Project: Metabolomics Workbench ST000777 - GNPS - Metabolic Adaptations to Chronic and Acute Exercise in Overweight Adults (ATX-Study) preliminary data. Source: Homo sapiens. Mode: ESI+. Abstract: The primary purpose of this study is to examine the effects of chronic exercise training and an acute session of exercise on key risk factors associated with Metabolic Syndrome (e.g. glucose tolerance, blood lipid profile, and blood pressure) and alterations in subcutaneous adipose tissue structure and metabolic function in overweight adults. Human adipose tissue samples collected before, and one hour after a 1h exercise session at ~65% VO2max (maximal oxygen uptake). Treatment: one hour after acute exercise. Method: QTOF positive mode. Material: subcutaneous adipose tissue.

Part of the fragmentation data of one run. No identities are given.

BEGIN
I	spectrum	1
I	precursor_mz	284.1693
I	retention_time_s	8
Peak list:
239.1468; 100
267.1383; 68
284.1651; 34
88.1139; 25
89.0617; 10
73.0298; 9
133.0873; 6
73.0349; 3
END

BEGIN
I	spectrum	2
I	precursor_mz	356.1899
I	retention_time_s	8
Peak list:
356.1886; 100
227.1276; 55
339.2667; 42
239.1592; 40
283.1740; 29
165.0965; 27
89.0590; 27
133.0850; 26
161.0861; 14
121.0628; 13
311.1590; 10
283.1909; 10
165.0802; 7
END

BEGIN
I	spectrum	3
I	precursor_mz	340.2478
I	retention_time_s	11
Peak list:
340.2476; 100
211.0998; 37
73.0290; 5
57.0740; 5
102.1258; 4
165.0911; 4
298.1718; 4
98.9729; 3
158.9973; 3
279.9415; 3
257.9759; 2
113.1347; 2
84.0855; 2
305.2161; 2
END

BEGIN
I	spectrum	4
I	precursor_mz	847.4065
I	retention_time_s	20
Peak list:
433.1876; 100
217.0968; 77
649.2736; 71
155.0629; 45
173.0725; 41
389.1637; 38
693.2999; 26
829.8394; 25
261.1200; 22
477.2132; 20
838.8638; 18
345.1346; 18
830.2876; 16
561.2358; 13
END

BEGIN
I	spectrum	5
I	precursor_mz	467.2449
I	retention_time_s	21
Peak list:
467.2491; 100
244.9542; 41
302.9495; 20
384.9175; 17
268.9980; 14
186.9967; 13
138.9400; 11
104.9917; 8
302.9137; 6
287.0504; 4
202.9720; 3
221.0225; 3
80.9513; 3
204.9659; 3
END

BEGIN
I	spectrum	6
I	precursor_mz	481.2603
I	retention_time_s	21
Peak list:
481.2600; 100
136.9398; 12
300.9469; 11
218.9409; 7
317.0449; 6
399.1684; 6
235.0797; 5
235.0530; 5
152.9747; 5
316.9815; 5
399.0359; 4
398.9175; 4
316.9156; 3
135.0023; 3
END

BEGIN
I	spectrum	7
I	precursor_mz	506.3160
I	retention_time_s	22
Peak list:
506.3187; 100
489.2911; 79
396.0347; 68
260.1205; 61
188.1020; 58
396.0544; 52
187.1011; 48
268.9986; 45
446.0133; 41
424.1265; 37
395.0535; 32
259.0493; 31
342.0606; 30
342.1415; 30
END

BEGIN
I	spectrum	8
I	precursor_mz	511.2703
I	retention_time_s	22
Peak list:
346.9827; 100
347.0357; 75
268.9976; 64
186.9999; 49
429.0092; 41
189.0954; 38
284.9792; 36
433.0133; 32
187.1015; 32
264.9829; 31
451.0054; 28
144.9352; 27
397.0575; 26
399.0297; 22
END

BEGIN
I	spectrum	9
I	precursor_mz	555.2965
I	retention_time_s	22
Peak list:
473.0419; 100
391.0688; 85
390.9731; 39
494.9814; 38
314.9693; 38
455.1817; 33
391.0115; 30
457.1994; 25
284.9756; 21
473.0692; 21
233.0683; 21
309.0179; 20
150.9768; 20
473.0926; 19
END

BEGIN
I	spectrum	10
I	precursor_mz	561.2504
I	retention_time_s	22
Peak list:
314.9843; 100
561.2449; 97
299.0100; 50
150.9764; 44
478.9883; 33
463.0138; 27
397.0626; 25
315.0933; 20
268.9989; 20
432.9993; 20
202.9702; 20
284.9727; 19
479.0148; 17
396.9780; 16
END

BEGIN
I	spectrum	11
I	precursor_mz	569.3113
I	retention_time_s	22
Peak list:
569.3170; 100
471.1695; 37
487.1201; 28
300.9497; 20
448.9826; 16
405.2031; 15
471.1468; 15
186.9979; 10
323.0848; 8
405.1619; 7
268.9920; 5
269.0068; 5
487.0353; 5
405.0326; 4
END

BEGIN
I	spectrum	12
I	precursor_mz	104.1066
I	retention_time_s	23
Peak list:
104.1040; 100
60.0805; 22
58.0656; 15
59.0711; 1
END

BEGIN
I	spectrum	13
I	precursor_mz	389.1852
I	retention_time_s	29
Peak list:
389.1867; 100
106.0739; 36
105.0702; 31
120.0539; 10
79.0595; 7
282.1151; 7
122.0789; 6
107.0772; 5
105.0792; 5
336.2621; 5
329.0005; 5
93.0715; 4
85.0321; 2
328.8482; 2
END

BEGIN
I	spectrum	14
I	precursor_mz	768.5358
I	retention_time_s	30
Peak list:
376.2610; 100
393.2881; 51
768.5394; 16
751.5126; 10
END

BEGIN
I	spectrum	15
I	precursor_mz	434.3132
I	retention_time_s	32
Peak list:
434.3123; 100
417.2177; 29
59.0629; 10
119.0855; 7
389.1857; 4
120.0884; 3
136.0848; 2
282.1475; 2
121.0929; 2
135.0803; 2
129.0532; 2
137.0886; 2
135.0893; 1
376.2604; 1
END

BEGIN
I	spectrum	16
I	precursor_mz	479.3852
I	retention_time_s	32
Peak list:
479.3861; 100
102.1287; 11
103.1310; 11
376.2604; 2
END

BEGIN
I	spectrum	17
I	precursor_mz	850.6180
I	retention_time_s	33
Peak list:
475.3636; 100
850.6146; 13
376.2584; 13
790.4583; 5
END

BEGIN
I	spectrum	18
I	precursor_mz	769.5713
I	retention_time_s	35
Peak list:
376.2599; 100
377.2635; 96
394.2902; 54
393.2870; 54
752.5138; 19
END

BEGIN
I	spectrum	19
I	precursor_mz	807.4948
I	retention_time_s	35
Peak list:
376.2596; 100
393.2853; 91
421.2202; 17
393.1814; 4
END

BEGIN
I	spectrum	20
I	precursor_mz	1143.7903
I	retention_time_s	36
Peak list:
393.2866; 100
768.5377; 71
376.2602; 66
751.5120; 29
1143.7905; 15
END

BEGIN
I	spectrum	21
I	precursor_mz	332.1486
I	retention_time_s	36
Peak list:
149.0586; 100
315.1250; 16
105.0349; 13
77.0415; 3
END

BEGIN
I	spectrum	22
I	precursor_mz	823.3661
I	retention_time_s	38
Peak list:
437.1939; 100
823.3680; 25
409.1612; 20
END

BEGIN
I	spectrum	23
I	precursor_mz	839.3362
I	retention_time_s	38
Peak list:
463.3615; 100
464.3684; 66
453.1632; 23
425.1368; 14
839.3427; 7
END

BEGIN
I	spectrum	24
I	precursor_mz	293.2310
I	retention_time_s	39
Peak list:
235.1810; 100
86.0969; 20
END

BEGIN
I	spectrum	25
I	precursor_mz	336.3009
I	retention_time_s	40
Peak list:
235.1813; 100
102.1285; 17
86.0962; 12
336.3006; 5
END

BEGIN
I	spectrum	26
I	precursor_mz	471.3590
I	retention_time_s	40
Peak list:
236.1836; 100
235.1821; 66
237.1867; 58
86.0990; 9
471.3648; 7
87.1014; 5
END

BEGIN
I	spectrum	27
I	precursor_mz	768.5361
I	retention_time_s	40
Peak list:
376.2609; 100
393.2865; 55
768.5374; 21
751.5103; 10
END

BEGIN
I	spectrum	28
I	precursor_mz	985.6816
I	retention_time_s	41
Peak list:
235.1802; 100
610.4312; 70
985.6838; 20
END

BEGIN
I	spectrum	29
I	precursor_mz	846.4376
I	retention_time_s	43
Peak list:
415.2141; 100
846.4308; 41
432.2446; 23
119.0847; 8
135.0790; 4
281.1377; 4
END

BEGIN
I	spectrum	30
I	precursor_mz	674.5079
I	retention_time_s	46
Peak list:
674.5069; 100
614.1772; 28
657.4900; 16
657.3209; 6
657.4655; 6
415.1913; 5
175.1339; 4
117.0914; 3
233.1778; 3
291.2304; 2
407.3159; 2
555.1804; 2
59.0542; 2
407.2888; 1
END

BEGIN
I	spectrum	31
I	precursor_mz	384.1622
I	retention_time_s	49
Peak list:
255.1234; 100
88.1144; 77
297.0551; 65
227.1274; 58
384.1612; 40
288.9482; 13
116.0546; 11
217.9618; 7
END

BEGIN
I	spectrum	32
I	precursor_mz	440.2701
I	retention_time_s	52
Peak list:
440.2690; 100
423.2365; 48
198.9910; 43
180.9808; 42
311.1151; 24
423.2618; 17
71.0870; 7
278.1896; 6
259.9433; 6
99.0061; 6
380.2715; 5
259.9610; 4
117.0190; 4
311.1309; 3
END

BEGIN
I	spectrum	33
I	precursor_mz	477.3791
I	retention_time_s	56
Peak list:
477.3808; 100
102.1288; 17
378.2734; 4
417.2030; 3
313.0568; 1
459.2782; 1
417.0221; 1
376.2625; 1
335.1265; 1
60.0841; 1
416.9601; 1
416.9889; 1
417.1388; 1
234.1136; 1
END

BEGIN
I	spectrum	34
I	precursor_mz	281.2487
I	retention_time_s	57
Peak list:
281.2529; 100
160.9982; 30
151.0303; 22
98.9731; 22
245.2313; 16
100.9712; 13
161.0349; 13
95.0838; 10
98.9796; 7
97.1017; 7
95.0900; 6
81.0681; 6
111.0828; 4
END

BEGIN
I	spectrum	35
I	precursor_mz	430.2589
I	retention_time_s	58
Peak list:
88.1130; 100
421.3013; 28
102.1281; 19
END

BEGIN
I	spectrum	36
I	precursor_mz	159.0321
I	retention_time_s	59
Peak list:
98.9765; 100
54.9883; 14
159.0293; 9
99.0010; 5
55.0002; 3
END

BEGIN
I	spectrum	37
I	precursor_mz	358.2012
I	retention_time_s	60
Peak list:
341.0898; 100
358.2001; 80
313.1354; 29
247.0505; 13
251.0520; 10
142.0886; 7
229.0339; 6
91.0509; 6
59.0612; 5
END

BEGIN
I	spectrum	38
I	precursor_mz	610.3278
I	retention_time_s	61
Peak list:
610.3317; 100
511.2239; 52
393.1464; 21
100.1122; 8
355.0694; 7
235.1869; 2
END

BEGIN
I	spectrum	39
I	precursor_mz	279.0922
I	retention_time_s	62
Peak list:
149.0235; 100
205.0862; 15
159.0336; 8
98.9770; 6
219.0547; 4
279.0935; 4
57.0739; 4
158.9959; 4
121.0269; 4
219.0890; 3
END

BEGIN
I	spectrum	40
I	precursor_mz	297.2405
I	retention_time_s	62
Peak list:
149.0239; 100
150.0267; 69
280.1611; 63
206.0879; 22
279.2330; 13
205.0870; 8
57.0732; 7
210.1560; 6
261.2281; 3
END

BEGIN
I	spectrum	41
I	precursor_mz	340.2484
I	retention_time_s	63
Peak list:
340.2499; 100
211.0987; 41
END

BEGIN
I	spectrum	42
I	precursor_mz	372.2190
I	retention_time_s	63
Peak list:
372.2171; 100
355.1993; 59
327.2113; 30
355.0992; 30
59.0649; 25
89.0614; 8
327.1949; 5
177.1176; 5
73.0268; 3
289.1590; 3
60.0826; 3
END

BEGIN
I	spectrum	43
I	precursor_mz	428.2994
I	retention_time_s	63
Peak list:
428.3032; 100
100.1124; 16
271.1555; 10
299.1477; 9
271.1718; 9
121.0675; 6
102.1287; 5
88.1139; 5
END

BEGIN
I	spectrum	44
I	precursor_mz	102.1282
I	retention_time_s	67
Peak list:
102.1302; 100
60.0840; 19
60.0474; 18
74.0970; 2
58.0681; 1
END

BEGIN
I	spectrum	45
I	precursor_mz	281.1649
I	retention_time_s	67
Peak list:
150.0267; 100
151.0284; 98
149.0226; 58
281.1688; 37
207.0891; 20
160.9936; 13
205.0896; 10
161.0250; 9
221.0632; 8
194.9234; 7
57.0718; 7
99.9787; 5
100.9797; 4
END

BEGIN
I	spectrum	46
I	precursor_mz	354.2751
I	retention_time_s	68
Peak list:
354.2708; 100
88.1131; 56
319.2283; 11
319.2411; 11
84.0819; 4
END

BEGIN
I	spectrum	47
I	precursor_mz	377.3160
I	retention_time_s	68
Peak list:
256.9645; 100
377.3174; 15
261.0403; 5
217.0539; 5
317.0201; 4
98.9749; 4
214.9523; 4
256.9984; 3
END

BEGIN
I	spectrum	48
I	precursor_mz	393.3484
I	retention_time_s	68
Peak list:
376.2594; 100
393.3471; 14
302.1875; 5
END

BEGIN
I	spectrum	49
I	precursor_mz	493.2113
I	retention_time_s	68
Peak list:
493.2166; 100
375.1350; 13
368.8846; 13
335.1364; 13
354.8685; 10
310.8800; 6
415.1725; 5
END

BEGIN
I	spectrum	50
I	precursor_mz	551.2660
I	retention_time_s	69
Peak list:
551.2740; 100
59.0630; 13
425.1646; 2
END

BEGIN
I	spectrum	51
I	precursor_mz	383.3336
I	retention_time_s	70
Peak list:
301.1399; 100
383.3334; 49
322.9972; 14
271.1619; 11
130.9327; 7
256.9604; 7
322.9821; 6
216.9561; 5
190.9958; 5
172.9823; 3
59.0612; 3
END

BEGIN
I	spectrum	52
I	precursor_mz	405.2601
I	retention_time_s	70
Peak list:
388.1775; 100
280.9404; 64
256.9638; 20
238.9118; 20
END

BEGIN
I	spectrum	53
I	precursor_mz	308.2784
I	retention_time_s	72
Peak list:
291.2549; 100
188.0335; 39
225.1659; 21
113.0611; 15
71.0930; 8
133.0853; 5
89.0593; 4
END

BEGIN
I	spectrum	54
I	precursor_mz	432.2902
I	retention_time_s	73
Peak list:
415.2140; 100
88.1139; 100
415.2269; 27
105.0689; 7
END

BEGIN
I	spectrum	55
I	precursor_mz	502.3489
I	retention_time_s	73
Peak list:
361.2847; 100
485.3172; 43
502.3441; 30
446.2113; 23
88.1194; 5
88.1102; 5
291.2263; 5
END

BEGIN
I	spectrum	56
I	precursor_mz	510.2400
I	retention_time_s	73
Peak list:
493.2188; 100
375.1413; 18
415.1757; 16
END

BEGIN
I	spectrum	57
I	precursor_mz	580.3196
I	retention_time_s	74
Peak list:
580.3224; 100
88.1143; 10
88.0770; 4
END

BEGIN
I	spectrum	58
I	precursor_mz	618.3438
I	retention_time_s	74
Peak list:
559.1789; 100
559.1597; 41
545.1640; 34
558.1733; 31
88.1138; 22
498.1099; 19
601.2000; 14
100.1179; 12
END

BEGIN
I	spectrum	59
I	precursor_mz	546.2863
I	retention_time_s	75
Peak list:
529.1977; 100
529.2563; 69
411.1136; 49
529.3743; 37
407.1823; 28
546.2892; 22
511.2477; 21
451.1503; 20
133.0901; 11
409.1989; 9
403.2450; 9
173.1040; 6
105.0690; 4
END

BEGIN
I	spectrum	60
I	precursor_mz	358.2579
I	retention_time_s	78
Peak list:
341.0972; 100
309.1994; 42
358.2570; 36
256.9666; 13
265.0498; 10
196.9171; 9
281.2166; 8
253.1516; 8
193.1166; 7
229.0421; 5
END

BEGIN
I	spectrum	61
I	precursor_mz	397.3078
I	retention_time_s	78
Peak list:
256.9649; 100
337.2056; 85
397.3123; 54
338.9644; 46
59.0619; 39
276.9066; 34
216.9489; 26
379.1654; 20
336.9460; 19
337.0652; 19
258.9421; 16
276.9524; 11
232.9592; 10
98.9764; 10
END

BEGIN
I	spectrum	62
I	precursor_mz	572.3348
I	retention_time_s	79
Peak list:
572.3346; 100
184.0721; 44
86.1013; 2
125.0014; 2
END

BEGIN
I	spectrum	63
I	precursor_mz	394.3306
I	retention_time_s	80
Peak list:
377.2643; 100
227.2013; 13
394.3304; 10
289.9875; 10
229.9317; 10
194.9027; 7
227.2185; 6
END

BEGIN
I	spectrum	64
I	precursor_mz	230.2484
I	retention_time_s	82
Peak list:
230.2507; 100
177.1287; 32
212.2321; 15
195.1404; 11
110.0944; 3
END

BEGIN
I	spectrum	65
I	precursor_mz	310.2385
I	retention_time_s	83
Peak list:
181.0836; 100
107.0519; 54
293.1819; 50
88.1103; 11
149.0670; 7
124.1092; 7
END

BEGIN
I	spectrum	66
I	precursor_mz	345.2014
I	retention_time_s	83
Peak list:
328.0796; 100
328.0107; 42
262.9753; 20
98.9810; 13
153.0638; 11
327.9932; 5
END

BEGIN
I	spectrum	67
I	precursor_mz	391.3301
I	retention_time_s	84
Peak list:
149.0234; 100
391.3322; 76
318.2441; 24
167.0336; 16
279.1631; 9
123.1198; 5
289.9212; 4
261.1468; 4
END

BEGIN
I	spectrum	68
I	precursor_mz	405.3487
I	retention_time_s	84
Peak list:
405.3464; 100
88.1169; 7
105.0719; 4
END

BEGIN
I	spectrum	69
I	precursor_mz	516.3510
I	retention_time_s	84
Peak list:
516.3538; 100
359.2134; 30
327.2894; 10
147.0850; 2
END

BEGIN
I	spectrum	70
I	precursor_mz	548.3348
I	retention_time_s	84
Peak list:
548.3338; 100
184.0739; 55
428.1369; 15
384.1441; 12
531.1854; 8
383.1378; 7
249.1146; 4
488.0854; 4
59.0671; 3
END

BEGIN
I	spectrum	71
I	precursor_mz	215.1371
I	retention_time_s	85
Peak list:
113.9503; 100
154.9767; 86
131.9635; 19
155.9948; 17
71.9388; 8
END

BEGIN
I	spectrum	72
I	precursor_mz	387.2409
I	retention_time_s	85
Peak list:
267.1607; 100
327.0786; 28
327.0011; 17
59.0677; 16
156.0661; 9
327.1861; 4
END

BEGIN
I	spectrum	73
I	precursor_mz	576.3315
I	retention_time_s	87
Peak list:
88.1129; 100
559.3760; 41
447.1229; 15
479.3937; 10
END

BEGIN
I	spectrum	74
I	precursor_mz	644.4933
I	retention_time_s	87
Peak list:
644.5007; 100
459.2866; 36
584.1884; 7
133.0838; 5
177.1067; 4
133.0968; 2
89.0635; 1
END

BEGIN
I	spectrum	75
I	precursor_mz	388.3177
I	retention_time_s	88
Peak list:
371.3091; 100
268.1635; 36
371.2405; 21
259.1904; 18
388.3135; 15
129.0604; 13
268.1800; 6
END

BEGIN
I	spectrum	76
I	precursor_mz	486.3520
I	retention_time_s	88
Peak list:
486.3540; 100
426.1523; 79
425.9731; 20
88.1123; 13
59.0657; 4
END

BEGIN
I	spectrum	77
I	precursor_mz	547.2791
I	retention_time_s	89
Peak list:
547.2835; 100
59.0645; 20
530.3831; 13
427.1347; 9
END

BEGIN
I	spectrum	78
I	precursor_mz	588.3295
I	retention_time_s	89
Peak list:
588.3314; 100
489.2232; 16
100.1129; 4
177.1110; 3
END

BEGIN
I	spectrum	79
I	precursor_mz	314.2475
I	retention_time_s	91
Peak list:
314.2500; 100
183.1819; 22
297.1580; 21
91.0576; 18
297.2472; 17
297.2370; 16
149.0207; 15
152.1090; 10
180.1450; 8
297.2297; 7
297.1945; 3
253.9906; 3
END

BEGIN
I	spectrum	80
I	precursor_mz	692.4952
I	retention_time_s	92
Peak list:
692.4927; 100
675.4590; 13
632.1652; 9
632.1900; 3
349.2721; 2
END

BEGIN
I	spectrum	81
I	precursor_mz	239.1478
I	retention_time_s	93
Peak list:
127.0502; 100
197.1102; 50
84.0844; 49
163.0870; 23
110.0233; 19
END

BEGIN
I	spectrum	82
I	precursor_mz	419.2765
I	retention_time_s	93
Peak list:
419.2733; 100
149.0187; 4
END

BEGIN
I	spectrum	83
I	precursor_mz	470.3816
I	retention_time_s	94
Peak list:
470.3877; 100
88.1112; 7
100.1137; 5
END

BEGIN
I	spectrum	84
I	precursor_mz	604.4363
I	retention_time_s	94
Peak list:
604.4413; 100
102.1295; 15
587.4251; 12
305.2560; 5
447.2454; 4
349.2700; 4
305.2436; 3
235.1329; 2
209.1147; 2
261.2132; 2
END

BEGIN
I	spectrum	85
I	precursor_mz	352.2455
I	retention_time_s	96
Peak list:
352.2435; 100
194.1107; 60
210.1116; 34
231.9297; 18
81.0192; 10
165.1118; 5
END

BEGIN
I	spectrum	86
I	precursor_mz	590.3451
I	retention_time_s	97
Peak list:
590.3443; 100
573.4010; 18
88.1131; 18
END

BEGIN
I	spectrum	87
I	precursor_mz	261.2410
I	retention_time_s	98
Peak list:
98.9772; 100
160.0390; 54
140.0048; 43
218.9481; 36
198.9983; 26
158.9926; 23
140.9646; 14
99.9796; 12
END

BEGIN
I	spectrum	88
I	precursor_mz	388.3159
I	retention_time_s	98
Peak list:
371.3209; 100
59.0603; 40
371.2230; 27
328.0836; 19
59.0658; 11
88.1135; 6
END

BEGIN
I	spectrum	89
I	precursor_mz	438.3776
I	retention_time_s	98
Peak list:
438.3717; 100
256.9664; 44
239.1452; 29
257.9682; 15
421.3397; 9
421.3686; 9
403.2398; 9
239.1563; 7
102.1288; 7
98.9759; 5
END

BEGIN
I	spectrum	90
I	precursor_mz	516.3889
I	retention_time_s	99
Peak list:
516.3891; 100
471.3360; 61
359.1960; 42
359.2142; 28
499.3649; 25
177.1167; 25
73.0315; 16
165.0943; 14
277.2237; 14
315.1832; 10
133.0907; 10
121.0651; 9
88.1105; 8
432.9683; 6
END

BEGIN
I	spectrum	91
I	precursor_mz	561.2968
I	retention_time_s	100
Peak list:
561.2941; 100
59.0636; 15
END
